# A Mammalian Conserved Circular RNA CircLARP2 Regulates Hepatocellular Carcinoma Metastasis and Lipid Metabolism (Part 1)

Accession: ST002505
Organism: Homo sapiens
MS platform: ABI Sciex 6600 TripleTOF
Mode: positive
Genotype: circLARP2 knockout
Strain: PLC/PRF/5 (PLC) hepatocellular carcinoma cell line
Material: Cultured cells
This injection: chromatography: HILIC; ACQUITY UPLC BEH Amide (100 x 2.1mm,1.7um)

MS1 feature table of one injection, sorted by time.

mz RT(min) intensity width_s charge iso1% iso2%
1533.1992 11.59 1.7e6 4 - - -
807.6345 11.60 4.3e6 4 - - -
690.5659 11.60 3.2e6 4 - - -
797.5879 11.60 2.3e6 5 - - -
563.5386 11.61 1.1e7 9 1 39 -
1547.2264 11.62 1.3e7 8 1 104 75
1517.1683 11.62 1.1e7 8 - - -
1573.2595 11.62 1.0e7 7 1 84 50
659.5960 11.62 8.8e6 7 1 46 -
1560.2294 11.62 8.3e6 11 1 104 51
1584.2284 11.62 5.2e6 6 1 77 93
1520.1920 11.62 4.8e6 8 - - -
944.6995 11.62 4.3e6 7 1 90 -
1519.1792 11.62 3.2e6 11 - - -
1493.1668 11.62 3.2e6 9 - - -
706.5630 11.62 3.1e6 10 - - -
1546.2134 11.64 7.6e6 8 - - -
1572.2202 11.64 3.5e6 10 - - -
848.6486 11.65 1.2e7 9 1 64 -
916.6789 11.65 5.1e6 9 1 53 93
688.5481 11.65 4.5e6 5 - - -
549.4866 11.65 2.5e6 6 - - -
731.5763 11.66 4.1e6 11 - - -
1598.2109 11.66 3.4e6 10 - - -
1606.2516 11.68 4.8e6 9 - - -
1587.2431 11.68 4.2e6 15 - - -
817.6834 11.68 2.6e6 10 - - -
589.5536 11.70 2.8e6 3 - - -
690.5422 11.72 3.6e6 12 - - -
1581.2314 11.72 3.4e6 13 - - -
217.8594 11.72 3.0e6 16 - - -
811.6023 11.73 1.9e7 21 - - -
1628.2557 11.73 1.8e7 9 1 83 50
1599.2835 11.73 1.1e7 7 1 108 61
820.5844 11.73 3.6e6 6 - - -
1610.2358 11.73 2.9e6 5 1 82 -
970.7184 11.73 2.7e6 13 - - -
656.5686 11.73 2.0e6 8 - - -
1625.2936 11.75 4.2e6 5 1 121 71
1624.2199 11.75 2.6e6 9 - - -
852.6457 11.76 2.8e6 9 - - -
796.5830 11.78 1.4e7 7 1 39 -
838.6266 11.78 1.1e7 13 1 62 -
1558.1778 11.78 8.5e6 6 1 106 59
1585.2009 11.78 5.2e6 6 - - -
655.5631 11.78 4.1e6 7 - - -
524.5394 11.78 3.1e6 6 - - -
610.5391 11.78 2.4e6 15 - - -
269.2105 11.78 2.2e6 16 - - -
740.5577 11.80 9.7e6 5 1 40 -
575.5021 11.80 3.6e6 11 - - -
827.5728 11.80 2.1e6 12 - - -
792.5513 11.81 5.7e6 6 - - -
808.6350 11.81 3.6e6 9 - - -
1612.2521 11.81 3.1e6 12 - - -
1541.1382 11.81 2.3e6 4 - - -
1575.2552 11.82 6.5e6 10 - - -
891.6661 11.82 3.2e6 10 - - -
807.6352 11.85 6.5e6 8 - - -
822.5968 11.86 5.5e6 7 1 64 -
767.5754 11.86 3.3e6 12 - - -
681.5799 11.86 2.2e6 5 - - -
738.5386 11.86 2.2e6 8 - - -
1592.2031 11.86 2.0e6 10 - - -
663.5702 11.86 1.9e6 6 - - -
1530.1774 11.86 1.6e6 10 - - -
826.5710 11.87 4.2e6 21 - - -
522.5966 11.87 3.7e6 7 1 52 -
1120.7691 11.87 3.1e6 7 1 68 -
378.2760 11.87 1.8e6 8 - - -
383.3300 11.87 1.7e6 11 - - -
833.6499 11.88 9.2e6 13 1 58 18
792.5882 11.88 6.3e6 8 1 48 -
844.6057 11.88 4.5e6 11 1 54 -
758.5676 11.89 1.9e7 8 1 48 -
782.6022 11.89 7.5e6 8 1 54 -
852.5855 11.89 3.5e6 8 1 49 -
750.5394 11.89 2.8e6 8 - - -
821.6205 11.89 2.5e6 10 - - -
664.4559 11.89 2.0e6 21 - - -
392.2913 11.89 1.7e6 17 - - -
1544.1930 11.89 1.6e6 4 - - -
521.5114 11.89 1.5e6 28 - - -
1660.2616 11.89 1.5e6 5 1 97 -
779.5768 11.91 1.8e7 7 - - -
264.2681 11.91 1.8e7 7 1 17 -
778.6206 11.91 1.1e7 11 1 24 -
810.6361 11.91 1.1e7 16 - - -
530.5286 11.91 9.2e6 6 1 43 7
872.6506 11.91 7.8e6 8 1 54 -
579.5336 11.91 7.1e6 8 - - -
836.6518 11.91 6.2e6 11 1 37 -
617.5493 11.91 5.8e6 7 1 45 -
1591.2426 11.91 2.2e6 8 - - -
1654.2691 11.91 2.2e6 10 1 128 75
1542.1786 11.91 2.1e6 11 - - -
615.4951 11.91 1.9e6 9 - - -
365.3043 11.91 1.7e6 7 - - -
1593.2084 11.91 1.6e6 8 - - -
783.5688 11.91 1.6e6 9 - - -
